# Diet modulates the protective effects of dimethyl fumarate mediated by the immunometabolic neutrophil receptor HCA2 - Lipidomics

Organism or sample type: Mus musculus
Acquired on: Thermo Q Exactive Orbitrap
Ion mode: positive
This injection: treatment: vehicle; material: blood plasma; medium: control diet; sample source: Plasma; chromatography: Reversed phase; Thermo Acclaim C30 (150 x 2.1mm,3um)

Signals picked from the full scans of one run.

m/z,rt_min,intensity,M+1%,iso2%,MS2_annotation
738.441,1.20,1.1e8,71,-,
716.429,1.20,9.1e7,75,-,
760.454,1.20,8.9e7,65,-,
782.467,1.20,8.5e7,73,-,
694.416,1.20,8.3e7,70,-,
672.403,1.20,8.0e7,55,-,
542.331,1.20,5.3e7,66,-,
826.493,1.20,4.9e7,72,-,
804.479,1.20,4.8e7,91,-,
650.390,1.20,4.5e7,73,-,
527.656,1.20,4.2e7,85,-,
557.341,1.20,4.2e7,-,-,
628.377,1.20,3.5e7,74,-,
848.506,1.20,3.1e7,108,-,
572.351,1.20,2.8e7,-,-,
751.940,1.20,2.5e7,109,-,
870.518,1.20,2.2e7,77,-,
606.365,1.20,2.0e7,64,-,
512.981,1.20,2.0e7,74,-,
892.531,1.20,1.6e7,73,-,
773.953,1.20,1.6e7,62,-,
498.306,1.20,1.3e7,-,-,
868.505,1.20,1.3e7,26,-,
762.933,1.23,2.9e7,69,-,
784.946,1.23,2.4e7,69,-,
771.420,1.23,2.0e7,-,-,
814.945,1.23,2.0e7,62,-,
828.971,1.23,1.6e7,77,-,
660.855,1.23,1.4e7,50,-,
905.473,1.26,4.1e7,91,-,
803.396,1.26,3.7e7,70,-,
740.919,1.26,3.2e7,82,-,
825.409,1.26,3.0e7,73,-,
847.421,1.26,3.0e7,39,-,
759.370,1.26,2.8e7,70,-,
696.893,1.26,2.3e7,61,-,
891.949,1.26,2.2e7,-,-,
748.906,1.26,2.2e7,65,-,
913.461,1.26,2.1e7,105,-,
949.499,1.26,1.9e7,82,-,
718.907,1.26,1.9e7,101,-,
792.932,1.26,1.9e7,80,-,
1435.752,1.26,1.8e7,91,-,
1523.803,1.26,1.8e7,74,28,
1507.829,1.26,1.8e7,69,33,
806.959,1.26,1.7e7,78,-,
704.880,1.26,1.7e7,63,-,
1463.803,1.26,1.7e7,72,41,
1551.855,1.26,1.6e7,75,34,
674.880,1.26,1.6e7,93,-,
935.472,1.26,1.5e7,100,-,
971.513,1.26,1.5e7,-,-,
1567.831,1.26,1.5e7,75,-,
481.257,1.26,1.4e7,-,-,
652.868,1.26,1.4e7,61,-,
773.396,1.31,9.8e7,67,-,
817.422,1.31,9.4e7,72,-,
839.434,1.31,8.9e7,64,-,
765.409,1.31,8.5e7,67,-,
787.422,1.31,8.5e7,66,-,
795.409,1.31,8.3e7,81,-,
751.383,1.31,8.2e7,70,-,
743.396,1.31,7.6e7,90,-,
809.435,1.31,7.5e7,70,-,
729.370,1.31,7.4e7,76,-,
861.447,1.31,6.8e7,75,-,
721.384,1.31,6.7e7,78,-,
707.357,1.31,6.6e7,70,-,
831.447,1.31,6.2e7,88,-,
677.358,1.31,5.5e7,60,-,
699.371,1.31,5.5e7,75,-,
883.460,1.31,5.4e7,98,-,
853.460,1.31,5.4e7,64,-,
685.344,1.31,5.3e7,61,-,
655.345,1.31,4.2e7,54,-,
663.332,1.31,4.1e7,68,-,
869.435,1.31,3.6e7,70,-,
875.473,1.31,3.4e7,98,-,
781.383,1.31,3.4e7,82,-,
897.486,1.31,3.2e7,75,-,
927.486,1.31,3.2e7,102,-,
737.357,1.31,3.1e7,60,-,
1375.753,1.31,2.5e7,71,24,
919.499,1.31,2.2e7,95,-,
641.318,1.31,2.2e7,-,-,
633.332,1.31,2.1e7,80,-,
845.405,1.31,2.1e7,-,-,
1303.675,1.31,2.1e7,-,-,
1259.647,1.31,2.1e7,59,-,
1479.777,1.31,2.0e7,93,-,
873.458,1.31,2.0e7,-,-,
1391.727,1.31,2.0e7,89,39,
1347.699,1.31,2.0e7,66,-,
801.380,1.31,1.9e7,-,-,
1419.777,1.31,1.9e7,60,42,
715.345,1.31,1.9e7,71,-,
1331.727,1.31,1.9e7,73,-,
1287.700,1.31,1.9e7,62,-,
785.407,1.31,1.9e7,-,-,
1243.674,1.31,1.9e7,58,-,
829.432,1.31,1.8e7,-,-,
933.457,1.31,1.7e7,-,-,
977.483,1.31,1.6e7,38,-,
917.484,1.31,1.6e7,-,-,
1171.596,1.31,1.5e7,-,-,
693.332,1.31,1.5e7,-,-,
889.432,1.31,1.5e7,-,-,
757.354,1.31,1.5e7,-,-,
741.382,1.31,1.5e7,32,-,
941.513,1.31,1.4e7,70,-,
1199.650,1.31,1.4e7,72,-,
1215.623,1.31,1.4e7,-,-,
697.355,1.31,1.4e7,-,-,
619.305,1.31,1.3e7,-,-,
726.893,1.35,2.0e7,45,-,
584.352,1.39,1.4e7,21,-,
427.264,1.55,2.2e7,23,4,
279.114,1.68,4.7e7,16,5,
478.318,2.07,2.3e7,36,6,
542.320,2.19,2.7e7,28,7,
518.321,2.28,4.1e7,29,5,
468.305,2.28,1.8e7,26,-,LPC 14:0; C22H46NO7P [M+H]+
590.319,2.38,2.7e7,29,-,
568.337,2.43,4.0e8,34,7,
494.322,2.43,8.0e7,26,4,
1135.667,2.43,2.2e7,73,-,C60H101N2O14P2+
1111.667,2.47,3.5e7,56,23,
1109.650,2.52,1.8e7,53,-,
566.319,2.52,1.5e7,-,-,
544.337,2.57,7.9e8,31,6,LPC 20:4; C28H50NO7P [M+H]+
1087.667,2.57,8.9e7,59,22,
1085.649,2.57,2.2e7,68,-,
526.326,2.57,1.5e7,30,-,
1063.666,2.61,1.9e8,58,22,
520.337,2.67,1.7e9,29,5,
1039.666,2.67,3.2e8,55,20,
502.326,2.67,4.3e7,32,-,
482.321,2.67,1.7e7,21,-,
1061.647,2.72,4.2e7,59,-,
455.269,2.74,7.0e7,27,-,
542.318,2.79,3.9e7,30,-,
688.442,2.88,1.3e7,83,-,
546.351,2.92,1.1e8,31,7,
518.318,2.92,2.8e7,34,-,
659.091,2.92,1.8e7,87,-,
644.416,2.92,1.6e7,91,-,
570.351,2.92,1.5e7,-,-,LPC 22:5; C30H52NO7P [M+H]+
1015.659,2.92,1.4e7,-,-,
673.767,2.92,1.3e7,128,-,
869.557,2.97,2.8e7,97,-,
891.570,2.97,2.7e7,119,-,
913.583,2.97,2.4e7,102,-,
935.595,2.97,2.2e7,80,-,
629.741,2.97,1.7e7,80,-,
957.608,2.97,1.6e7,85,-,
723.206,2.97,1.3e7,19,-,
913.903,3.02,1.9e7,130,-,
847.544,3.07,2.8e7,102,-,
899.228,3.07,2.0e7,124,-,
855.203,3.07,2.0e7,116,-,
496.336,3.11,2.3e9,26,4,C24H51NO7P+
991.665,3.11,6.2e8,54,17,C48H101N2O14P2+
478.326,3.11,6.9e7,30,-,
1013.647,3.11,5.6e7,58,-,C48H100N2NaO14P2+
825.531,3.11,2.4e7,87,-,
1508.976,3.11,2.0e7,81,-,
884.554,3.11,1.9e7,120,-,
803.518,3.11,1.9e7,101,-,
869.878,3.11,1.7e7,151,-,
825.852,3.11,1.5e7,120,-,
796.836,3.11,1.3e7,-,-,
1017.681,3.20,1.2e8,54,23,
1024.725,3.20,3.6e7,55,-,
840.528,3.20,1.6e7,127,-,
811.511,3.20,1.3e7,75,-,
529.396,3.25,1.5e8,26,-,
1050.740,3.25,3.0e7,-,-,
1039.663,3.25,2.4e7,63,-,
522.352,3.30,6.4e8,29,5,
1043.697,3.30,7.4e7,60,-,
1065.678,3.30,2.5e7,54,-,C52H104N2NaO14P2+
504.341,3.30,1.4e7,-,-,
544.334,3.34,3.1e7,28,-,
1002.643,3.34,2.6e7,116,-,
733.141,3.34,2.5e7,112,-,
1024.656,3.34,2.0e7,104,-,
747.817,3.34,1.8e7,108,-,
689.115,3.39,5.4e7,116,-,
703.791,3.39,4.6e7,124,-,
718.466,3.39,3.3e7,105,-,
1046.667,3.39,1.5e7,104,-,
839.995,3.39,1.4e7,-,-,
659.765,3.44,8.5e7,99,-,
674.440,3.44,6.3e7,110,-,
857.557,3.44,2.0e7,68,-,
848.509,3.44,1.8e7,79,-,
835.545,3.44,1.7e7,98,-,
879.570,3.44,1.4e7,83,-,
795.969,3.44,1.4e7,105,-,
870.522,3.44,1.3e7,-,-,
914.591,3.49,1.2e8,109,-,
630.414,3.49,9.0e7,91,-,
645.089,3.49,8.2e7,100,-,
936.604,3.49,8.0e7,107,-,
958.617,3.49,6.3e7,103,-,
980.630,3.49,4.3e7,104,-,
826.496,3.49,1.7e7,96,-,
804.482,3.49,1.6e7,69,-,
862.052,3.49,1.5e7,93,-,
892.578,3.54,1.7e8,97,-,
615.739,3.54,6.3e7,110,-,
601.063,3.54,5.5e7,113,-,
848.552,3.58,2.0e8,94,-,
870.565,3.58,2.0e8,83,-,
826.539,3.58,1.9e8,96,-,
586.388,3.58,3.5e7,82,-,
840.038,3.58,2.8e7,86,-,
818.026,3.58,2.3e7,99,-,
796.013,3.58,2.1e7,102,-,
571.713,3.58,1.5e7,97,-,
804.526,3.63,1.6e8,94,-,
510.352,3.63,2.8e7,-,-,
782.514,3.68,9.5e7,93,-,
760.501,3.68,6.6e7,78,-,
738.488,3.73,4.4e7,83,-,
774.000,3.73,1.8e7,94,-,
751.987,3.73,1.3e7,74,-,
716.475,3.76,2.6e7,93,-,
694.462,3.76,1.3e7,87,-,
524.368,4.00,2.2e9,29,5,LPC 18:0; C26H54NO7P [M+H]+
1047.730,4.00,3.9e8,58,20,C52H109N2O14P2+
1069.711,4.00,1.0e8,60,18,C52H108N2NaO14P2+
506.358,4.00,5.3e7,25,-,C26H53NO6P+
1593.073,4.00,2.8e7,107,46,
1331.393,4.00,1.3e7,155,-,
550.384,4.08,2.9e7,28,-,LPC 20:1; C28H56NO7P [M+H]+
546.350,4.14,1.3e8,29,5,
487.277,4.14,3.1e7,23,-,
538.383,4.40,2.5e7,30,6,LPC 19:0; C27H56NO7P [M+H]+
552.400,4.82,2.2e7,32,6,LPC 20:0; C28H58NO7P [M+H]+
675.677,5.83,6.7e7,49,-,
338.341,5.83,6.3e7,25,-,FA 22:1 amide; C22H43NO [M+H]+
360.323,5.83,1.8e7,-,-,
778.539,6.94,1.5e7,44,-,
780.554,7.03,7.2e7,48,13,PC 36:5; C44H78NO8P [M+H]+
854.570,7.08,4.7e7,55,16,
804.554,7.13,1.0e8,50,-,C46H79NO8P+
701.560,7.13,8.6e7,44,11,SM 34:2;O2; C39H77N2O6P [M+H]+
723.541,7.13,2.6e7,44,10,C39H77N2NaO6P+
826.535,7.13,1.8e7,51,-,C46H78NNaO8P+
754.538,7.28,2.1e7,46,-,
830.569,7.41,1.6e8,55,16,
852.551,7.41,2.8e7,54,-,
608.465,7.41,1.4e7,38,8,LPC 24:0; C32H66NO7P [M+H]+
802.535,7.47,2.5e7,-,-,C44H78NNaO8P+
730.538,7.52,6.0e7,47,11,C40H77NO8P+
1002.693,7.61,1.4e7,121,-,
778.535,7.65,6.3e7,45,-,C42H78NO8P [M+Na]+
689.559,7.65,3.6e7,44,9,
792.553,7.65,2.8e7,50,13,
756.554,7.70,4.6e8,47,12,
806.568,7.77,5.5e8,51,14,C46H81NO8P+
828.550,7.77,6.7e7,51,-,C46H80NO8P [M+Na]+
980.680,7.77,1.6e7,112,-,
780.553,7.82,2.9e8,49,-,C44H78NO8P [M+H]+
802.535,7.82,3.4e7,48,-,C44H78NNaO8P+
818.567,7.82,1.3e7,58,17,C47H81NO8P+
958.666,7.82,1.3e7,116,-,
599.502,7.88,7.3e7,44,9,
876.558,7.88,3.4e7,49,16,
719.569,7.88,1.3e7,45,-,
782.569,7.97,1.0e9,48,13,
804.550,7.97,9.4e7,49,-,
1564.129,7.97,3.3e7,95,52,
625.518,7.97,2.8e7,41,11,C41H70O5 [M+H-H2O]+
1586.110,7.97,1.9e7,107,84,
902.574,7.97,1.3e7,46,18,
768.554,8.02,3.8e7,48,13,
575.503,8.07,2.5e7,44,9,C37H68O5 [M+H-H2O]+
794.568,8.23,2.4e7,49,14,C45H80NO8P [M+H]+
623.503,8.23,1.8e7,44,-,
744.554,8.27,1.2e8,44,11,C41H78NO8P [M+H]+
1199.772,8.27,2.2e7,82,-,
766.535,8.27,1.7e7,45,-,
1194.818,8.29,1.1e8,81,35,
1562.111,8.35,1.8e7,103,53,
828.549,8.40,9.9e7,54,17,
770.569,8.40,4.6e7,49,14,
806.631,8.40,2.2e7,-,-,
806.569,8.44,4.9e9,51,15,C46H81NO8P+
703.574,8.44,6.2e8,42,10,
1612.129,8.44,5.1e8,100,55,
1509.134,8.44,7.6e7,101,52,
806.508,8.48,2.2e7,59,18,
1638.144,8.52,9.0e7,99,53,
725.555,8.52,1.5e7,37,12,
832.583,8.58,8.5e8,53,15,PC 40:7; C48H82NO8P [M+H]+
706.537,8.58,2.6e7,43,12,PC 30:0; C38H76NO8P [M+H]+
1660.126,8.58,1.8e7,127,63,
1664.160,8.58,1.7e7,96,53,
738.646,8.63,3.0e8,45,11,
854.565,8.63,4.2e7,57,17,
760.628,8.68,3.4e7,44,-,
792.589,8.68,2.3e7,51,-,PC O-38:6; C46H82NO7P [M+H]+
737.641,8.68,1.3e7,-,-,
732.553,8.73,2.9e8,44,12,
804.549,8.77,7.0e7,53,-,C44H80NO8P [M+Na]+
1586.111,8.77,3.7e7,101,-,
1514.114,8.77,3.5e7,97,-,
858.599,8.77,2.6e7,52,18,PC 42:8; C50H84NO8P [M+H]+
729.590,8.77,2.5e7,46,-,SM 36:2;O2; C41H81N2O6P [M+H]+
782.569,8.83,6.0e9,49,14,
1564.130,8.83,8.2e8,98,50,
764.522,8.83,4.7e7,50,13,PE 38:6; C43H74NO8P [M+H]+
1546.084,8.83,4.3e7,96,48,
786.578,8.83,2.4e7,13,-,
2368.673,8.83,2.0e7,-,-,
623.503,8.83,1.5e7,50,-,
570.546,8.89,4.4e7,40,-,
1524.120,8.89,2.5e7,84,43,
808.583,8.94,1.8e9,52,14,
1590.144,8.94,2.5e8,97,53,
1616.159,8.94,5.7e7,88,48,
830.565,8.94,2.4e7,57,-,
1613.128,8.94,1.5e7,-,-,
790.537,8.94,1.3e7,-,-,
1540.128,9.01,2.5e8,88,-,
1567.144,9.01,1.9e8,-,-,
820.581,9.01,2.4e7,51,-,
2275.194,9.05,1.8e7,173,-,
758.569,9.11,7.9e9,47,12,PC 34:2; C42H80NO8P [M+H]+
1516.131,9.11,2.0e9,94,47,
2273.688,9.11,2.3e7,173,-,
1895.912,9.11,1.9e7,45,-,
1896.414,9.11,1.6e7,-,-,
2276.701,9.11,1.4e7,35,-,
2285.687,9.11,1.3e7,139,-,
1517.337,9.11,1.3e7,-,-,
1515.927,9.11,1.2e7,109,-,
758.627,9.14,4.0e7,42,11,
758.661,9.14,1.9e7,44,-,
2296.172,9.14,1.7e7,203,-,
2295.674,9.14,1.6e7,224,-,
1542.144,9.20,4.6e8,90,41,
780.550,9.20,1.2e8,48,-,C42H80NO8P [M+Na]+
1543.591,9.20,5.4e7,61,-,
1538.110,9.20,4.5e7,106,-,
1556.097,9.20,2.9e7,174,-,
790.572,9.20,2.5e7,52,-,PC O-38:7; C46H80NO7P [M+H]+
1569.606,9.20,1.9e7,-,-,
1538.611,9.20,1.8e7,261,-,
2321.688,9.20,1.3e7,162,-,
784.584,9.27,2.5e9,49,13,
1568.156,9.27,1.3e8,83,43,
834.599,9.27,6.6e7,52,-,C48H84NO8P [M+H]+
740.523,9.27,3.7e7,38,15,C41H75NO8P+
1564.127,9.27,3.4e7,120,-,
1564.629,9.27,1.5e7,272,-,
1551.621,9.27,1.4e7,139,-,
599.502,9.27,1.3e7,58,-,
806.566,9.33,8.0e7,51,-,
1524.099,9.33,1.7e7,92,38,
820.584,9.38,8.6e7,53,15,C47H82NO8P [M+H]+
766.538,9.38,3.6e7,49,14,C43H77NO8P+
625.519,9.38,1.4e7,44,-,C41H69O4+
720.555,9.43,1.7e7,43,11,C39H79NO8P+
775.595,9.48,5.9e7,45,12,
1528.202,9.48,1.3e7,-,-,
1559.173,9.48,1.2e7,89,-,
1506.218,9.53,1.5e8,85,44,
1511.174,9.53,5.8e7,95,44,
1505.213,9.53,1.7e7,-,-,
716.522,9.53,1.7e7,41,12,C39H75NO8P+
753.614,9.58,2.0e9,45,12,
808.583,9.58,4.2e8,51,-,
1537.190,9.58,1.5e8,92,46,
752.608,9.58,1.3e8,-,-,
792.589,9.58,7.1e7,52,14,C46H83NO7P+
1640.168,9.58,4.1e7,90,55,
1561.189,9.58,3.9e7,98,92,
627.534,9.64,3.5e8,45,11,
904.590,9.64,1.7e8,52,16,
746.570,9.64,7.8e7,45,12,C41H80NO8P [M+H]+
1568.161,9.64,7.8e7,88,48,
887.563,9.64,5.5e7,56,18,
818.604,9.64,4.5e7,58,13,
1592.160,9.64,3.2e7,100,89,
1671.140,9.64,3.0e7,107,51,
1774.119,9.64,2.6e7,101,57,
1791.146,9.64,2.6e7,95,59,
909.546,9.64,1.5e7,54,18,
748.528,9.70,2.1e7,48,11,
810.598,9.75,2.7e8,49,14,C46H84NO8P [M+H]+
766.575,9.75,9.0e7,50,-,C44H81NO7P+
796.585,9.86,2.4e8,51,-,C45H83NO8P+
603.535,9.86,6.4e7,45,9,
807.636,9.86,3.2e7,49,13,
818.566,9.86,2.8e7,52,-,C45H82NNaO8P+
832.582,9.86,2.3e7,53,-,C46H84NNaO8P+
880.591,9.86,2.2e7,51,16,
